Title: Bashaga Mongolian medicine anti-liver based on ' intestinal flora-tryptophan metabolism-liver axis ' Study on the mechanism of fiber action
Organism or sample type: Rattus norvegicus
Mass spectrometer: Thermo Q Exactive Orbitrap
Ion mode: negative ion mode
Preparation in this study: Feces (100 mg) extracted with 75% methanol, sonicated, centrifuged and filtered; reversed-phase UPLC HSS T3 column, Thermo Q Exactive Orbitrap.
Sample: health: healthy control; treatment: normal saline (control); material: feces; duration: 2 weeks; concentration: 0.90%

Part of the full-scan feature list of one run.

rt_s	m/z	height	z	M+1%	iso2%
559	336.8588	2.6e5	-	-	-
559	609.2526	2.5e5	1	30	32
559	557.2938	2.4e5	-	-	-
559	150.8886	2.0e5	-	-	-
559	622.2040	1.9e5	-	-	-
559	592.2626	1.8e5	1	43	-
559	118.8985	1.4e5	-	-	-
559	507.2340	1.2e5	-	-	-
559	321.2435	8.5e4	-	-	-
559	120.8956	7.2e4	-	-	-
559	586.2277	6.9e4	-	-	-
559	523.3492	6.7e4	-	-	-
559	301.0336	5.0e4	-	-	-
559	340.8545	4.3e4	-	-	-
559	383.3173	3.8e4	-	-	-
559	205.9227	3.4e4	-	-	-
559	482.3028	2.9e4	-	-	-
561	466.3310	1.8e5	-	-	-
561	605.4424	1.4e5	1	44	-
561	356.2808	1.2e5	-	-	-
561	472.8337	7.6e4	-	-	-
561	636.2716	7.3e4	-	-	-
561	429.3009	5.2e4	-	-	-
561	404.8463	3.8e4	-	-	-
561	130.9354	1.5e4	-	-	-
563	538.3232	3.3e5	-	-	-
563	113.9250	2.3e5	-	-	-
563	511.3053	1.3e5	-	-	-
563	477.3587	4.8e4	-	-	-
563	138.9058	3.1e4	-	-	-
563	492.7714	2.4e4	-	-	-
563	250.1448	1.9e4	-	-	-
566	440.1191	2.3e5	-	-	-
566	459.3119	1.8e5	1	32	-
566	621.4007	1.6e5	1	46	-
566	594.3777	1.6e5	-	-	-
566	442.1158	1.5e5	-	-	-
566	494.7897	4.5e4	-	-	-
566	533.3850	4.1e4	-	-	-
566	637.4682	3.7e4	-	-	-
566	353.9447	2.7e4	-	-	-
566	171.9097	1.3e4	-	-	-
568	219.8450	1.5e5	-	-	-
568	165.8936	5.9e4	-	-	-
568	283.2282	5.9e4	-	-	-
568	227.8941	5.1e4	-	-	-
568	206.8240	4.4e4	-	-	-
568	116.9234	4.3e4	-	-	-
568	185.9255	3.6e4	-	-	-
568	560.2131	3.1e4	-	-	-
568	154.8678	2.7e4	-	-	-
568	257.8566	2.4e4	-	-	-
568	286.8838	2.1e4	-	-	-
568	359.8441	1.3e4	-	-	-
570	217.8651	2.2e5	-	-	-
570	242.8873	1.1e5	-	-	-
570	499.3098	8.6e4	1	35	-
570	244.0043	5.2e4	-	-	-
570	244.8845	4.8e4	-	-	-
570	219.8623	3.7e4	-	-	-
570	348.8124	3.7e4	-	-	-
570	148.9380	3.5e4	-	-	-
570	375.8314	3.5e4	-	-	-
570	261.8510	2.9e4	-	-	-
570	462.8785	2.8e4	-	-	-
570	398.8862	2.5e4	-	-	-
570	569.1822	2.3e4	-	-	-
570	342.8545	2.2e4	-	-	-
572	215.8680	3.0e5	-	-	-
572	127.8691	1.8e5	-	-	-
572	129.9352	1.7e5	-	-	-
572	163.8964	1.5e5	-	-	-
572	119.9064	9.9e4	-	-	-
572	161.8489	8.8e4	-	-	-
572	447.3483	6.8e4	-	-	-
572	290.8538	6.8e4	-	-	-
572	435.3120	5.1e4	-	-	-
572	428.8710	5.0e4	-	-	-
572	537.2446	4.6e4	-	-	-
572	417.9164	4.4e4	-	-	-
572	481.3534	4.1e4	-	-	-
572	595.2347	3.8e4	-	-	-
572	121.9034	3.2e4	-	-	-
572	391.9187	2.9e4	-	-	-
572	129.8661	2.6e4	-	-	-
572	367.9065	2.4e4	-	-	-
574	173.9253	3.1e5	-	-	-
574	246.8639	6.3e4	-	-	-
574	174.9255	5.0e4	-	-	-
574	355.8497	4.6e4	-	-	-
574	502.1375	4.3e4	-	-	-
574	229.8740	4.0e4	-	-	-
574	177.8439	3.3e4	-	-	-
574	479.3376	3.0e4	-	-	-
574	165.8431	2.9e4	-	-	-
574	337.8612	2.7e4	-	-	-
574	309.8566	2.5e4	-	-	-
574	219.9466	2.5e4	-	-	-
574	142.8749	2.2e4	-	-	-
574	494.8173	2.1e4	-	-	-
576	427.2831	2.5e5	-	-	-
576	433.3324	1.9e5	1	35	-
576	719.5101	1.3e5	-	-	-
576	258.9158	1.3e5	-	-	-
576	498.3445	1.0e5	-	-	-
576	593.3695	8.5e4	-	-	-
576	422.1109	3.9e4	-	-	-
576	437.3543	3.7e4	-	-	-
576	471.3252	3.4e4	-	-	-
576	605.4785	2.7e4	-	-	-
576	419.9134	2.6e4	-	-	-
576	549.4157	1.5e4	-	-	-
578	488.1635	3.5e5	1	24	29
578	505.2264	3.3e5	-	-	-
578	471.3113	3.0e5	-	-	-
578	473.2886	2.8e5	-	-	-
578	455.3169	2.8e5	-	-	-
578	118.9257	2.3e5	-	-	-
578	436.1922	2.2e5	1	28	-
578	518.1052	2.1e5	-	-	-
578	498.1923	1.9e5	-	-	-
578	452.2784	1.6e5	1	26	-
578	194.9236	7.4e4	-	-	-
578	521.2942	5.6e4	-	-	-
578	826.5584	4.0e4	-	-	-
578	178.8392	3.7e4	-	-	-
578	604.4303	2.9e4	-	-	-
578	137.0094	2.9e4	-	-	-
578	251.0924	1.6e4	-	-	-
581	430.1451	3.1e5	-	-	-
581	564.3387	2.9e5	1	38	-
581	192.9282	1.7e5	-	-	-
581	505.1538	1.7e5	-	-	-
581	553.1201	1.5e5	-	-	-
581	482.1284	9.9e4	-	-	-
581	501.3433	9.9e4	-	-	-
581	343.8934	5.7e4	-	-	-
581	116.9315	5.6e4	-	-	-
581	543.3363	3.7e4	-	-	-
581	331.0255	1.6e4	-	-	-
583	275.9060	7.3e4	-	-	-
583	260.9163	5.1e4	-	-	-
583	612.3151	4.8e4	-	-	-
583	326.8302	3.8e4	-	-	-
583	760.5174	2.7e4	-	-	-
583	286.8412	2.6e4	-	-	-
585	618.1908	1.5e5	-	-	-
585	474.8342	5.1e4	-	-	-
585	437.3275	2.7e4	-	-	-
585	131.0703	2.1e4	-	-	-
587	299.2592	3.6e5	-	-	-
587	398.1133	2.1e5	-	-	-
587	422.1404	1.3e5	-	-	-
587	375.1483	1.3e5	-	-	-
587	393.1378	1.0e5	-	-	-
587	448.0877	9.0e4	-	-	-
587	442.0526	6.5e4	-	-	-
587	603.4262	5.3e4	-	-	-
587	225.1493	4.9e4	-	-	-
587	404.1510	4.0e4	-	-	-
587	383.3169	3.1e4	-	-	-
587	235.8198	2.9e4	-	-	-
587	403.8517	1.3e4	-	-	-
589	607.4581	3.9e5	1	42	-
589	339.2152	2.6e5	-	-	-
589	438.0590	2.5e5	-	-	-
589	440.0557	2.2e5	-	-	-
589	444.3119	1.2e5	1	38	-
589	461.3275	9.7e4	-	-	-
589	512.3048	8.5e4	-	-	-
589	459.3484	6.7e4	-	-	-
589	629.4396	6.3e4	-	-	-
589	615.3150	4.3e4	-	-	-
589	489.3583	3.1e4	-	-	-
591	609.4736	2.6e5	1	49	-
591	469.3325	2.3e5	-	-	-
591	715.3906	9.0e4	-	-	-
591	535.3487	8.3e4	-	-	-
591	639.4840	6.5e4	-	-	-
591	715.4747	4.8e4	-	-	-
591	195.1384	4.1e4	-	-	-
591	430.8714	3.2e4	-	-	-
594	453.1952	4.1e5	-	-	-
594	518.1049	1.8e5	-	-	-
594	411.8810	1.2e5	-	-	-
594	410.2734	8.0e4	-	-	-
594	535.4004	7.3e4	-	-	-
594	239.1287	5.8e4	-	-	-
594	189.8503	5.8e4	-	-	-
594	363.9101	5.6e4	-	-	-
594	563.2968	5.4e4	-	-	-
594	457.3327	4.0e4	-	-	-
594	138.0186	3.7e4	-	-	-
594	215.9934	3.2e4	-	-	-
594	406.1087	3.1e4	-	-	-
594	102.9322	3.1e4	-	-	-
594	165.9081	2.6e4	-	-	-
594	191.8457	2.4e4	-	-	-
594	328.8301	1.6e4	-	-	-
596	394.8906	1.8e5	-	-	-
596	234.8195	1.5e5	-	-	-
596	326.9033	1.3e5	-	-	-
596	473.2911	1.2e5	-	-	-
596	338.2702	1.0e5	-	-	-
596	211.9140	5.3e4	-	-	-
596	218.8246	3.2e4	-	-	-
596	653.5106	3.1e4	-	-	-
596	177.8440	3.0e4	-	-	-
596	174.9254	2.9e4	-	-	-
596	206.8240	2.8e4	-	-	-
596	262.9117	2.7e4	-	-	-
596	406.8467	2.5e4	-	-	-
598	346.1008	4.4e5	-	-	-
598	412.1046	2.1e5	-	-	-
598	339.1269	1.4e5	-	-	-
598	348.0979	1.4e5	-	-	-
598	388.0433	1.1e5	-	-	-
598	368.1296	9.7e4	-	-	-
598	390.0403	9.2e4	-	-	-
598	358.8412	6.3e4	-	-	-
598	461.3639	6.0e4	-	-	-
598	145.9301	5.4e4	-	-	-
598	358.1012	5.3e4	-	-	-
598	464.2846	5.1e4	-	-	-
598	415.3219	5.1e4	-	-	-
598	480.2872	4.6e4	-	-	-
598	165.9283	3.9e4	-	-	-
598	277.9064	3.6e4	-	-	-
598	431.8970	3.4e4	-	-	-
598	330.8991	3.3e4	-	-	-
598	578.2716	2.6e4	-	-	-
598	316.8747	2.5e4	-	-	-
598	145.0495	1.5e4	-	-	-
598	324.8460	1.4e4	-	-	-
600	509.2885	1.8e5	-	-	-
600	473.3638	1.3e5	-	-	-
600	523.3048	1.2e5	-	-	-
600	209.9184	1.1e5	-	-	-
600	163.9126	7.5e4	-	-	-
600	500.3133	6.6e4	-	-	-
600	236.8168	4.7e4	-	-	-
600	365.2366	4.7e4	-	-	-
600	348.8125	3.6e4	-	-	-
600	481.2583	3.0e4	-	-	-
600	384.8618	2.9e4	-	-	-
600	542.8217	2.7e4	-	-	-
600	527.3403	2.6e4	-	-	-
600	128.0115	1.6e4	-	-	-
602	113.9250	4.2e5	-	-	-
602	327.2903	1.0e5	-	-	-
602	106.0398	9.5e4	-	-	-
602	163.8459	6.0e4	-	-	-
602	159.8592	3.6e4	-	-	-
602	345.8941	3.6e4	-	-	-
604	434.2734	4.2e5	1	28	-
604	118.9256	3.2e5	-	-	-
604	153.8676	2.3e5	-	-	-
604	378.3014	1.8e5	-	-	-
604	155.8646	1.4e5	-	-	-
604	431.3167	1.0e5	-	-	-
604	384.7661	6.7e4	-	-	-
604	221.8420	6.6e4	-	-	-
604	121.9034	4.8e4	-	-	-
604	407.2570	4.6e4	-	-	-
604	367.9063	4.3e4	-	-	-
604	317.7792	3.3e4	-	-	-
607	481.2993	4.0e5	1	27	-
607	499.3100	2.5e5	-	-	-
607	163.8964	1.7e5	-	-	-
607	698.3883	1.3e5	1	51	-
607	235.8436	8.3e4	-	-	-
607	165.8935	6.5e4	-	-	-
607	426.8285	6.0e4	-	-	-
607	354.8286	3.8e4	-	-	-
607	341.8239	3.2e4	-	-	-
607	189.9309	1.8e4	-	-	-
609	446.1323	2.6e5	-	-	-
609	512.1356	1.9e5	-	-	-
609	215.0014	9.2e4	-	-	-
609	116.9228	7.9e4	-	-	-
609	497.3146	5.9e4	-	-	-
609	593.2188	4.9e4	-	-	-
609	241.7931	3.9e4	-	-	-
609	459.3479	3.2e4	-	-	-
609	187.9651	3.1e4	-	-	-
609	433.8978	3.1e4	-	-	-
609	403.8522	3.0e4	-	-	-
609	185.9149	2.9e4	-	-	-
609	261.8509	1.8e4	-	-	-
609	764.9024	1.5e4	-	-	-
611	295.9225	1.1e5	-	-	-
611	316.7785	9.9e4	-	-	-
611	507.2726	9.0e4	-	-	-
611	218.8524	6.2e4	-	-	-
611	202.8567	4.1e4	-	-	-
611	378.7532	3.3e4	-	-	-
611	258.8448	3.1e4	-	-	-
611	286.8408	3.1e4	-	-	-
611	408.7908	3.0e4	-	-	-
611	496.8585	1.4e4	-	-	-
613	433.3322	1.3e5	-	-	-
613	191.1070	6.0e4	-	-	-
613	254.8518	4.3e4	-	-	-
613	299.9188	3.8e4	-	-	-
613	575.4674	3.5e4	-	-	-
613	310.8416	3.4e4	-	-	-
613	129.0546	3.1e4	-	-	-
615	256.8462	4.2e5	-	-	-
615	437.3271	3.5e5	-	-	-
615	372.1164	2.9e5	-	-	-
615	491.2472	2.1e5	1	39	-
615	427.2983	2.0e5	1	29	-
615	571.2889	2.0e5	1	27	-
615	438.1197	1.8e5	-	-	-
615	352.2857	7.2e4	-	-	-
615	338.7608	6.3e4	-	-	-
615	413.8814	5.6e4	-	-	-
615	208.8244	4.9e4	-	-	-
615	174.8630	4.8e4	-	-	-
615	314.8789	4.6e4	-	-	-
615	519.2785	4.2e4	-	-	-
615	371.8186	3.2e4	-	-	-
615	479.8684	3.1e4	-	-	-
617	285.2436	1.8e5	-	-	-
617	461.3637	1.7e5	1	37	-
617	257.8463	9.6e4	-	-	-
617	230.9008	5.5e4	-	-	-
617	293.2123	5.4e4	-	-	-
617	380.9000	4.5e4	-	-	-
617	200.8508	4.3e4	-	-	-
617	335.9155	3.6e4	-	-	-
619	217.8534	1.8e5	-	-	-
619	253.1444	1.1e5	-	-	-
619	115.9238	1.0e5	-	-	-
619	274.8856	6.4e4	-	-	-
619	342.8727	5.4e4	-	-	-
619	204.9239	2.1e4	-	-	-
622	699.3206	1.7e5	-	-	-
622	495.2797	1.3e5	1	18	-
622	508.3180	4.2e4	-	-	-
622	117.0181	3.9e4	-	-	-
622	183.9335	2.5e4	-	-	-
622	142.9951	1.7e4	-	-	-
622	357.0932	1.4e4	-	-	-
624	118.9256	4.6e5	-	-	-
624	419.1531	2.6e5	-	-	-
624	585.4157	1.1e5	-	-	-
624	171.9459	9.0e4	-	-	-
624	148.9691	8.7e4	-	-	-
624	590.4504	8.7e4	-	-	-
624	323.9091	5.7e4	-	-	-
624	251.0923	4.9e4	-	-	-
624	116.9328	4.4e4	-	-	-
624	173.9647	2.6e4	-	-	-
626	339.1481	3.1e5	-	-	-
626	221.0814	1.2e5	-	-	-
626	321.0435	9.7e4	-	-	-
626	377.1064	6.5e4	-	-	-
626	157.9697	6.3e4	-	-	-
626	677.5225	5.5e4	-	-	-
626	343.9255	2.6e4	-	-	-
628	184.9151	1.8e5	-	-	-
628	426.8014	5.8e4	-	-	-
628	418.9155	5.4e4	-	-	-
628	116.9616	5.0e4	-	-	-
628	157.0108	3.6e4	-	-	-
628	280.9754	2.0e4	-	-	-
630	150.8885	3.5e5	-	-	-
630	118.8984	1.9e5	-	-	-
630	152.8856	1.1e5	-	-	-
630	611.4286	4.8e4	-	-	-
630	238.9315	4.5e4	-	-	-
632	408.1610	4.6e5	1	19	-
632	301.0331	3.4e5	-	-	-
632	455.3171	3.3e5	-	-	-
632	378.1510	3.1e5	-	-	-
632	517.2626	2.8e5	-	-	-
632	199.8503	2.7e5	-	-	-
632	116.9316	2.1e5	-	-	-
632	178.8425	1.9e5	-	-	-
632	507.3148	1.8e5	-	-	-
632	566.3541	1.7e5	-	-	-
632	116.9307	1.7e5	-	-	-
632	176.8425	1.6e5	-	-	-
632	333.9381	1.6e5	-	-	-
632	396.8911	1.5e5	-	-	-
632	462.1414	1.4e5	-	-	-
632	263.9850	1.2e5	-	-	-
632	427.1792	1.0e5	-	-	-
632	120.8954	9.3e4	-	-	-
632	520.9102	9.3e4	-	-	-
632	421.9415	9.1e4	-	-	-
632	293.1759	8.9e4	-	-	-
632	134.8989	8.6e4	-	-	-
632	306.9191	8.5e4	-	-	-
632	469.9127	8.2e4	-	-	-
632	116.8942	6.3e4	-	-	-
632	331.0249	4.7e4	-	-	-
632	195.9053	4.6e4	-	-	-
632	153.0044	4.1e4	-	-	-
